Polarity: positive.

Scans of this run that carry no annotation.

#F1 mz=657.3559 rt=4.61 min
m/z;intensité
89.0589;76
99.0425;50
125.0947;63
133.0848;68
177.1147;63
199.1343;55
215.1284;462
303.1755;63
329.1953;36
509.7899;35
552.3112;49
563.3205;43
637.8593;36
646.3575;36
653.8654;49
654.3444;170
654.4718;51
654.8497;107
654.8737;129
655.3357;77
655.3907;87
657.3535;1000

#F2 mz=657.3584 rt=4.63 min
m/z;intensité
89.0594;44
125.0943;60
133.0876;52
171.1005;30
177.1158;29
189.1127;49
197.1156;55
199.1311;38
215.1292;385
216.1216;31
233.0728;51
259.1493;69
303.1747;29
391.2360;27
564.3341;29
593.3173;28
637.3599;43
639.3643;29
654.3484;142
654.8754;132
655.3676;220
657.3560;1000

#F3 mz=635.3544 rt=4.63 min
m/z;intensité
89.0604;125
125.0953;80
133.0848;161
134.0894;77
199.1368;107
215.1283;1000
216.1292;86
259.1539;117
301.2229;75
303.1823;74
317.2115;71
319.2269;244
327.1970;63
347.2007;70
615.3446;104
624.8527;67
632.3170;123
632.3590;176
632.8380;335
633.3238;150
633.3707;373
633.8450;126

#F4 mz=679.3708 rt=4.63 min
m/z;intensité
89.0599;27
133.0849;89
177.1153;32
189.1137;34
197.1155;35
199.1355;22
215.1278;348
216.1314;57
227.1336;24
259.1561;25
303.1761;42
349.1945;22
391.2272;20
436.2843;21
659.3720;32
675.4094;26
675.8918;41
676.3538;142
676.4514;21
676.8788;199
677.3918;164
679.3691;1000

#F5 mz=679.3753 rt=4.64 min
m/z;intensité
89.0607;65
121.0739;35
125.0912;76
133.0863;92
177.1116;52
189.1123;47
190.1165;73
197.1246;42
215.1274;406
216.1314;107
259.1566;99
303.1822;68
384.1913;46
658.3664;38
659.3680;38
669.9219;38
675.8867;47
676.3604;142
676.8752;186
677.3889;180
677.8642;77
679.3707;1000

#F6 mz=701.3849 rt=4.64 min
m/z;intensité
87.0439;28
89.0590;82
125.0969;35
133.0854;74
177.1101;54
197.1185;28
215.1293;443
216.1392;45
259.1551;67
339.2543;42
367.2086;33
383.1781;40
387.2024;27
607.3284;37
681.8851;39
690.3970;45
698.3711;159
698.8982;126
699.3607;112
699.3943;161
699.7291;30
701.3810;1000

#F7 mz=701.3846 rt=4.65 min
m/z;intensité
89.0591;59
133.0856;118
155.1055;58
171.0997;61
171.1362;78
189.1142;56
197.1156;48
199.1444;55
215.1277;626
216.1301;62
277.1015;100
293.2129;51
303.1820;63
532.0978;45
664.3773;78
697.8737;80
698.3683;145
698.4156;59
698.8920;224
699.3797;210
699.8724;118
701.3820;1000

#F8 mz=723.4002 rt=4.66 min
m/z;intensité
89.0587;93
121.0754;121
133.0876;51
184.0700;75
187.1185;47
189.1137;73
199.1422;78
215.1275;409
229.1422;52
259.1545;71
276.2063;54
277.0983;71
305.1502;50
447.1105;46
610.8552;49
661.8784;57
720.3918;156
720.9095;166
721.3528;54
721.4264;248
721.8998;128
723.3966;1000

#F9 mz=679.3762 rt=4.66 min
m/z;intensité
125.0965;61
133.0849;123
177.1139;79
197.1185;66
199.1389;66
215.1274;822
216.1305;158
259.1532;75
267.1635;71
271.1544;63
323.2224;61
335.2193;123
435.2626;60
501.7692;63
644.9286;59
650.8519;60
659.4127;72
676.3619;240
676.8970;292
677.2523;61
677.3870;314
679.3673;1000

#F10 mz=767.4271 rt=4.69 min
m/z;intensité
89.0613;217
133.0876;209
171.1371;201
181.1161;133
215.1282;698
221.1415;163
234.1315;114
241.1131;111
335.2154;120
497.2929;136
647.9175;130
662.3867;130
750.8708;139
755.4038;133
763.3818;160
764.4081;166
764.4403;155
764.4904;231
764.9440;340
765.4362;582
765.9269;182
767.4226;1000

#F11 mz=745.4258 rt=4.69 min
m/z;intensité
89.0590;324
133.0884;292
171.1345;261
215.1273;1000
251.0824;213
286.1490;186
295.1701;356
321.1344;197
411.2753;213
431.2437;218
437.2322;245
457.2037;223
644.0257;239
683.3865;218
708.8750;229
729.4028;202
741.8588;292
742.4141;574
742.9322;941
743.3701;803
743.4199;1000
743.8934;282

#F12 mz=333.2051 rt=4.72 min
m/z;intensité
83.0878;170
95.0872;70
121.1029;70
137.1397;92
151.1100;70
157.0968;78
163.0854;86
189.1254;89
210.1163;81
220.0639;84
229.1651;113
234.1217;73
242.2500;73
271.2053;73
275.1165;70
279.2380;78
284.0979;94
287.2155;92
293.0607;89
317.2091;78
331.1800;205
333.2020;1000

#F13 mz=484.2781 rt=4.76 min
m/z;intensité
83.0841;104
89.0584;83
133.0829;62
142.0895;58
157.1142;60
167.1067;67
171.1374;901
189.1122;113
215.1208;78
221.1328;120
315.8126;62
336.1777;60
342.1653;62
385.1627;55
385.7324;60
399.2070;58
413.1901;58
481.2744;276
481.7630;209
481.8116;71
482.2764;363
484.2779;1000

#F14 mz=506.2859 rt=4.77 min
m/z;intensité
101.0589;135
133.0850;326
171.1370;620
172.1389;311
177.1076;123
215.1241;132
270.1695;114
274.1825;111
317.2366;117
319.1906;141
321.1164;132
337.2266;198
479.2627;111
487.3276;123
497.2367;111
503.2829;623
503.3237;177
503.7840;353
504.2774;204
504.3232;374
504.7719;189
506.2861;1000

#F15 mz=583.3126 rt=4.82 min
m/z;intensité
83.0879;33
89.0585;102
133.0885;108
153.1319;31
171.1392;188
175.1089;36
177.1125;61
189.1136;49
208.0947;34
227.1180;40
277.2151;39
280.0721;29
395.2131;55
423.2016;57
437.2166;32
477.2521;31
495.2542;42
568.2968;36
580.3309;84
580.8291;52
581.3137;123
583.3111;1000

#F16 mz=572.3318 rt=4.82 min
m/z;intensité
121.1014;105
133.0869;382
133.1138;112
134.0868;96
171.1376;730
177.1115;89
184.1171;89
199.1306;151
205.0982;96
227.1246;151
239.0622;130
259.1544;146
262.1227;89
283.0932;94
323.2505;114
329.1971;117
341.1269;101
569.0808;94
569.3229;916
569.8333;181
570.3212;451
572.3303;1000

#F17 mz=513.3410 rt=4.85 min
m/z;intensité
95.0851;79
97.1009;60
143.0004;61
153.0889;65
199.1321;71
205.0983;87
227.1447;61
245.1785;97
267.0577;69
278.2258;61
295.0296;60
319.6636;61
330.3040;63
365.2285;109
440.2267;63
459.2683;65
502.2194;61
510.3025;137
510.4062;141
511.2988;248
511.4084;155
513.3389;1000

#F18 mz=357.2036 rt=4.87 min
m/z;intensité
99.0819;83
102.0931;61
149.1328;56
151.1100;59
151.1417;71
157.0996;61
171.1116;83
189.0414;66
205.1688;78
213.0458;68
225.1173;66
247.2095;66
255.1199;64
292.1665;73
321.1670;61
337.2645;61
340.2037;76
341.2763;61
350.2416;66
355.2836;71
355.3171;112
357.2080;1000

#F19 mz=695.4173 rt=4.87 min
m/z;intensité
87.0437;34
89.0604;48
107.0905;34
133.0874;71
215.1298;46
233.0598;36
239.1477;33
321.2435;35
345.1529;31
381.1800;42
451.2831;39
551.2952;40
605.3144;40
650.4370;35
662.3186;39
691.3878;34
691.8912;73
692.3944;125
692.9104;133
693.3825;304
693.8895;134
695.4173;1000

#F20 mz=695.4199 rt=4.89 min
m/z;intensité
101.0634;45
133.0830;57
184.0791;41
215.1253;97
263.0788;49
307.1500;45
323.2608;104
357.2003;39
381.2376;42
437.2208;39
469.2924;41
489.7659;40
581.8641;42
620.9989;42
680.3883;40
690.1973;49
691.8724;53
692.3989;202
692.9125;207
693.3790;229
693.8878;220
695.4153;1000

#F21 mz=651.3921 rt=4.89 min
m/z;intensité
107.0848;63
131.0834;63
133.0853;173
145.0840;64
146.0918;67
173.1343;70
183.1375;77
196.1066;68
207.0516;73
215.1277;220
231.1312;74
323.2565;124
324.2583;84
495.7946;76
646.3300;70
647.8596;179
648.3756;281
648.8808;148
649.3618;416
649.7961;79
649.8489;173
651.3890;1000

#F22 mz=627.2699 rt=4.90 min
m/z;intensité
89.0592;312
125.0951;223
169.1256;159
173.1407;153
177.1163;223
227.0616;216
227.1333;342
245.0702;183
249.0621;150
263.0765;213
321.2053;169
323.2572;186
383.2020;159
415.1672;150
522.7923;196
555.3450;183
623.8268;166
624.0349;754
624.3411;209
624.8683;159
625.3541;711
627.2643;1000

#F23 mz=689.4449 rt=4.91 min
m/z;intensité
133.0870;188
141.0682;78
171.1414;119
199.1296;91
215.1345;112
237.0675;74
243.1784;101
245.0723;88
297.1779;80
335.2203;84
359.1032;91
393.2012;106
399.1555;78
399.2362;86
425.1762;84
681.3359;76
685.8984;285
686.4071;220
686.5132;106
686.8863;235
687.4071;499
689.4401;1000

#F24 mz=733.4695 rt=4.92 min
m/z;intensité
133.0908;53
169.1214;72
189.0459;67
201.1140;55
201.1436;72
215.1332;113
243.1280;53
305.2462;59
321.2392;55
323.2604;84
366.1621;68
389.7206;69
505.2159;65
722.9286;53
729.9021;113
730.4181;100
730.5330;69
730.9260;115
731.3966;232
731.4493;183
731.9220;93
733.4647;1000

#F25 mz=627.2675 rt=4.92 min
m/z;intensité
133.0851;164
147.0473;160
177.1117;188
187.1105;167
188.0978;140
199.1301;280
207.1058;150
210.0868;167
213.0485;212
215.1294;195
317.1797;188
323.2594;188
413.2606;160
439.1598;276
606.3587;242
611.3454;147
624.0353;1000
624.3176;536
624.6609;154
624.7079;160
624.8402;229
625.3147;761

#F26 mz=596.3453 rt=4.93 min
m/z;intensité
89.0628;160
109.1033;97
133.0856;321
143.1014;109
167.1063;97
193.0498;170
215.1281;397
217.1451;111
239.1635;103
253.1374;92
277.1754;92
293.2128;111
387.2154;101
407.2373;147
429.1184;134
534.2776;97
585.3512;94
593.3196;309
593.3434;347
593.8331;126
594.3455;216
596.3444;1000

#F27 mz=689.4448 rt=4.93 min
m/z;intensité
83.0849;128
89.0561;76
133.0936;76
149.1093;72
189.1100;76
209.1272;153
239.1280;85
273.1819;68
279.1478;70
285.1587;67
323.2527;143
655.3889;85
669.3975;107
673.4462;70
679.3776;70
682.8941;75
685.8860;102
686.4001;457
686.5114;72
687.4083;254
687.8585;104
689.4476;1000

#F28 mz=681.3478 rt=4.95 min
m/z;intensité
89.0645;279
133.0866;336
189.1114;212
207.0595;361
215.1292;644
321.2348;212
323.2549;264
438.2376;240
454.2160;221
491.2220;202
493.2237;212
494.2491;361
604.3298;207
669.3740;274
677.4418;226
677.8785;654
678.3781;755
678.8623;231
678.9066;659
679.3317;904
679.4009;995
681.3403;1000

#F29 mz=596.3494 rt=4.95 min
m/z;intensité
133.0860;142
151.1100;120
187.1062;99
193.0505;128
210.0756;104
215.1285;251
284.1240;99
297.2296;99
351.1460;142
353.1616;99
407.2374;115
413.2241;131
459.2450;107
469.7959;118
514.2840;102
561.4012;128
592.9716;152
593.3199;390
593.3578;235
594.3429;123
594.8287;102
596.3451;1000

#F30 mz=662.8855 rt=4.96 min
m/z;intensité
89.0607;160
121.0995;108
199.1351;227
215.1295;398
227.1248;179
239.1623;249
267.1206;121
321.2412;185
351.2257;108
415.2282;197
435.2487;199
436.2470;124
471.2611;210
600.3244;167
605.3423;144
624.3551;229
633.8990;117
659.4053;352
659.8633;197
660.3895;481
660.8650;169
662.8856;1000

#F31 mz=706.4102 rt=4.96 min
m/z;intensité
101.0602;101
133.0877;128
141.0872;87
177.1139;120
199.1307;94
207.0593;80
215.1289;444
216.1311;160
277.2217;92
283.1855;94
321.2455;90
335.2145;109
337.2375;80
536.3237;95
692.6998;90
702.4270;85
703.4254;326
703.9391;146
704.3940;160
704.7406;94
704.8753;99
706.4055;1000

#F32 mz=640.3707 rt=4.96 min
m/z;intensité
89.0593;149
139.0587;69
189.1118;75
207.0573;75
213.1573;73
215.1310;217
245.0698;83
263.0775;71
307.2196;62
347.1952;68
349.2166;64
432.1986;79
547.3270;68
604.3810;73
623.9243;71
634.3834;62
636.8527;94
637.3304;297
637.8646;83
638.3547;221
638.8444;90
640.3729;1000

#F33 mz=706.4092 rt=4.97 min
m/z;intensité
89.0576;94
133.0856;139
192.1269;50
199.1285;130
207.0547;102
215.1288;177
239.1612;69
263.0820;57
323.2549;60
435.2097;54
454.2609;52
588.2008;52
627.8484;60
677.4542;51
689.3892;68
694.3939;84
703.4062;150
703.9108;80
704.3902;266
704.4536;179
704.8885;104
706.4125;1000

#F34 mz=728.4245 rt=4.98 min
m/z;intensité
99.0788;86
113.0609;82
133.0861;164
139.1136;93
199.1365;111
201.1125;86
216.1302;129
229.1469;78
239.1596;133
277.2145;122
337.7105;75
338.2167;78
339.2521;129
382.2242;87
666.3936;106
717.9424;126
725.4261;198
725.9240;188
726.3860;168
726.4493;224
726.8819;235
728.4218;1000

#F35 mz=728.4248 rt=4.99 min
m/z;intensité
89.0610;124
199.1323;92
215.1299;280
216.1257;121
237.1452;112
239.1623;112
251.0802;90
333.1231;78
387.2435;83
699.9246;81
707.4081;114
711.3818;97
716.4080;75
722.3965;78
724.8819;81
725.4117;207
725.9178;160
726.3505;83
726.4012;175
726.4442;190
726.9171;194
728.4207;1000

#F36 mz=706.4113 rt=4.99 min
m/z;intensité
101.0572;82
189.1161;79
199.1320;67
215.1261;243
237.1507;64
239.1618;104
266.1589;60
295.2278;64
317.1242;64
339.1791;60
345.1970;62
397.2286;87
459.2593;62
535.3251;63
624.3281;146
627.8625;68
701.8557;63
703.4026;269
703.8994;70
704.4045;296
704.8937;116
706.4100;1000

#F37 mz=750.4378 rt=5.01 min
m/z;intensité
119.0842;28
133.0865;57
199.1288;51
215.1276;66
227.1236;42
239.1603;28
253.0729;35
302.1756;33
319.2178;26
334.1989;28
337.2287;28
437.1927;1000
438.1986;238
439.1998;30
738.9240;46
746.4482;27
747.3975;115
747.4469;73
747.9348;39
748.4299;91
748.9138;45
750.4326;433

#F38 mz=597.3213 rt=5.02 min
m/z;intensité
89.0598;63
133.0833;38
143.1035;27
159.1223;38
170.1550;26
189.1099;39
199.1296;28
211.0917;46
215.1261;73
256.1441;28
265.1310;32
277.0978;49
277.2220;30
409.2284;132
437.1941;45
438.1942;39
481.2039;28
516.8125;27
594.3286;80
594.4262;30
595.3391;330
597.3228;1000

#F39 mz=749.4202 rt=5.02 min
m/z;intensité
89.0617;28
133.0873;34
215.1299;50
277.2220;38
309.2083;25
321.2403;36
336.2378;25
337.2408;24
437.1945;1000
438.1953;263
439.2019;54
481.2672;23
668.8707;25
738.9482;21
743.4058;22
745.9252;22
746.3915;28
746.4299;42
746.8963;30
747.0609;25
747.4363;107
749.4098;56

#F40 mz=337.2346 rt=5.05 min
m/z;intensité
112.0855;65
167.0775;77
170.0740;74
182.1105;89
189.0476;89
195.1111;83
209.0854;99
210.1209;120
213.0449;102
217.0743;74
246.1102;80
253.1294;68
258.1173;80
259.1185;96
279.1871;68
301.0933;68
306.1667;114
319.2364;114
321.1720;77
324.6606;123
335.2130;148
337.2312;1000

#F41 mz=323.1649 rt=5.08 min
m/z;intensité
107.0446;123
125.0970;93
133.0668;282
147.0825;76
151.0743;273
157.0994;106
161.0596;282
176.0826;500
177.0975;73
184.0929;73
203.1105;76
231.0555;73
245.0659;145
247.0736;139
263.0815;195
267.0996;74
281.1184;229
303.2347;86
304.2072;80
321.1772;78
321.2070;268
323.1622;1000

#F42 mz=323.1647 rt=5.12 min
m/z;intensité
82.0267;79
107.0478;96
149.0932;87
151.0743;251
161.0612;421
162.0668;93
165.0674;82
165.0956;82
171.0818;93
175.0382;107
176.0831;467
187.1285;79
190.0927;85
220.0863;82
236.1276;90
241.0842;79
245.0772;87
263.0663;79
269.1189;123
321.1664;115
321.2002;317
323.1629;1000

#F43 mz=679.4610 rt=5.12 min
m/z;intensité
131.0712;93
133.0882;59
184.0715;73
199.1370;62
215.1293;216
227.1204;62
260.1271;66
335.2191;125
365.2251;96
367.2094;98
371.2142;71
383.2254;65
437.2173;58
493.2582;62
641.3096;57
662.3807;59
676.3760;193
676.9025;119
677.3750;205
677.4636;81
677.8693;88
679.4605;1000

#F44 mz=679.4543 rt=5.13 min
m/z;intensité
141.0881;70
163.1118;81
179.1411;79
215.1282;76
231.0957;90
273.1049;102
323.2686;70
335.2174;101
361.2031;74
365.1962;111
365.2258;121
493.2387;82
630.3384;94
675.3839;90
676.3553;163
676.4017;372
676.8824;132
677.2964;90
677.3285;121
677.3779;372
677.8835;71
679.4601;1000

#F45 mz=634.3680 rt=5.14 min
m/z;intensité
93.0711;146
133.0878;518
175.0982;188
191.1097;165
199.1339;181
215.1236;281
228.1311;181
245.1357;168
259.1520;214
277.2190;152
321.2083;178
337.2465;165
493.2695;204
581.3188;175
619.3983;152
627.3498;201
631.3510;728
631.4062;269
631.8638;372
632.3658;518
632.8607;317
634.3656;1000

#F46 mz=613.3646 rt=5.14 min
m/z;intensité
97.0626;170
125.0964;145
133.0896;198
134.0864;182
177.1122;168
193.0399;140
215.1250;257
221.1417;128
226.1457;109
265.1594;182
293.2153;106
297.2412;115
323.2604;237
379.2572;115
427.2248;196
593.3819;115
601.8610;190
610.3355;383
610.8585;131
611.2136;134
611.3466;1000
613.3616;774

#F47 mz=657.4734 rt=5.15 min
m/z;intensité
89.0606;438
117.0901;302
163.1055;223
175.1354;551
177.1099;279
187.1342;233
199.1304;276
215.1275;558
227.1250;352
233.1767;259
239.1600;219
291.2133;206
335.2291;289
413.2167;209
623.3480;352
636.3989;209
637.3135;216
653.8632;362
654.3742;1000
654.8531;535
655.3748;957
655.8593;355

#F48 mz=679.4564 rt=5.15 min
m/z;intensité
89.0614;205
135.1161;127
173.0959;92
177.1172;84
215.1325;145
277.1719;95
277.2075;88
323.2624;101
335.2154;116
365.2322;83
367.2072;141
419.2155;95
443.2491;84
662.3730;88
675.8471;94
676.3558;187
676.3982;275
676.7154;110
676.9124;172
677.3705;376
677.8817;200
679.4580;1000

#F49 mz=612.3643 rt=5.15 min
m/z;intensité
89.0623;140
171.1079;102
188.1397;112
189.1135;132
199.1389;376
215.1290;211
237.0757;119
275.1661;94
279.2265;99
335.2208;114
427.2268;99
559.3066;114
577.2864;99
597.3233;175
606.3853;122
609.2831;233
609.3365;338
609.8364;239
610.3459;782
610.6731;132
610.8275;195
612.3560;1000

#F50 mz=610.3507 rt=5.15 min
m/z;intensité
89.0607;414
133.0907;407
145.1026;331
169.1244;310
175.1092;310
197.1299;276
215.1291;751
239.1513;338
277.2134;552
279.1565;296
297.1175;366
299.1586;269
338.2805;290
373.1805;283
431.7488;269
459.2854;283
577.3376;296
607.3377;648
607.8443;393
608.3353;503
608.8378;331
610.3475;1000

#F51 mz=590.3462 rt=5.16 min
m/z;intensité
89.0592;139
125.0966;94
133.0900;156
189.0873;88
189.1136;133
215.1306;136
222.1402;86
227.1310;129
303.1796;95
323.2546;148
324.1870;82
335.2186;100
339.2640;86
349.2464;91
411.2475;95
473.2697;80
571.3535;124
587.3403;596
587.8397;159
588.3445;334
588.8273;178
590.3516;1000

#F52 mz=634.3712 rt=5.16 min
m/z;intensité
89.0578;124
133.0861;264
177.1110;127
199.1304;127
215.1231;312
225.1483;156
236.1409;172
239.1380;143
277.2179;137
335.2189;156
341.2460;143
349.2059;127
476.2715;159
513.7909;153
561.5075;153
599.3656;213
631.0012;153
631.3706;749
631.8616;277
632.3503;672
632.8444;519
634.3698;1000

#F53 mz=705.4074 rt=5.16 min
m/z;intensité
133.0876;152
145.0858;118
184.0680;138
199.1331;127
201.1104;112
211.1496;105
215.1231;210
256.1638;103
293.2051;103
339.2563;130
517.3153;98
539.7680;105
555.2966;138
688.4194;98
693.4079;98
701.4057;123
701.9210;281
702.4172;190
702.9193;221
703.4100;364
703.8825;221
705.4010;1000

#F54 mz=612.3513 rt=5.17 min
m/z;intensité
87.0451;97
89.0555;81
133.0824;134
133.1029;74
177.1107;117
189.1128;100
199.1320;105
215.1265;68
275.1951;65
406.1730;78
487.1021;74
495.2855;81
559.2999;71
581.3070;81
592.3537;93
593.3593;83
596.3631;96
609.3549;314
609.8711;155
610.3430;437
610.8389;295
612.3598;1000

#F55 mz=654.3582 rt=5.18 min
m/z;intensité
133.0844;252
139.0890;191
139.1134;300
151.1099;222
183.1408;235
215.1277;826
221.1328;209
313.1643;335
335.2176;383
337.2262;226
339.2530;204
407.3022;196
437.2362;244
617.2974;204
633.3891;265
650.3854;200
651.3676;609
651.4221;487
651.8717;304
652.3470;1000
652.3971;283
654.3510;539

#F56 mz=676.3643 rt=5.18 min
m/z;intensité
89.0610;286
133.0875;125
137.1000;127
200.1439;127
215.1276;1000
259.1448;233
261.2233;151
277.1028;141
303.1884;164
323.2581;146
335.2218;210
343.2165;146
363.2175;255
367.2419;141
605.3250;130
656.3707;170
659.9193;125
673.3734;475
673.8818;239
674.3503;167
674.3994;286
676.3655;573

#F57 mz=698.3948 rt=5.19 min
m/z;intensité
89.0605;317
177.1138;179
187.0988;258
189.1147;148
199.1336;199
215.1288;1000
216.1296;154
241.1543;151
253.1366;185
294.2142;202
321.2427;160
335.2191;182
337.2456;162
383.2462;246
537.3442;171
638.3973;148
657.8956;148
678.3515;182
695.0688;177
695.3802;588
695.8754;499
696.3870;756

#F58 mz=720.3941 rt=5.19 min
m/z;intensité
89.0610;255
133.0850;265
167.1084;211
184.0727;252
199.1341;205
215.1300;550
235.1267;154
239.1525;188
326.0847;158
335.2204;168
407.2370;299
539.2490;174
700.9239;164
713.8888;161
716.4218;218
717.3943;799
717.4337;473
717.8799;248
717.9224;299
718.4014;373
718.8915;208
720.3923;1000

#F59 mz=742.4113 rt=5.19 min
m/z;intensité
89.0608;435
133.0853;145
215.1276;476
229.1473;183
242.1112;148
245.1238;141
495.2509;135
624.3144;148
629.3605;135
705.4252;166
725.9343;186
730.7813;152
734.4263;145
738.9303;155
739.3995;493
739.5140;190
739.9193;252
740.3693;155
740.4294;1000
740.7107;172
740.9024;210
742.4105;1000

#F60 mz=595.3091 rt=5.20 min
m/z;intensité
89.0594;263
133.0872;210
135.0778;195
151.1001;237
177.1160;279
189.1265;282
199.1347;523
201.1117;168
283.1606;282
295.2339;175
323.2626;191
437.2230;263
476.2761;172
579.3538;210
588.3676;229
589.3298;195
591.8597;355
592.3511;916
592.8461;172
593.3264;1000
593.3804;214
593.6561;195
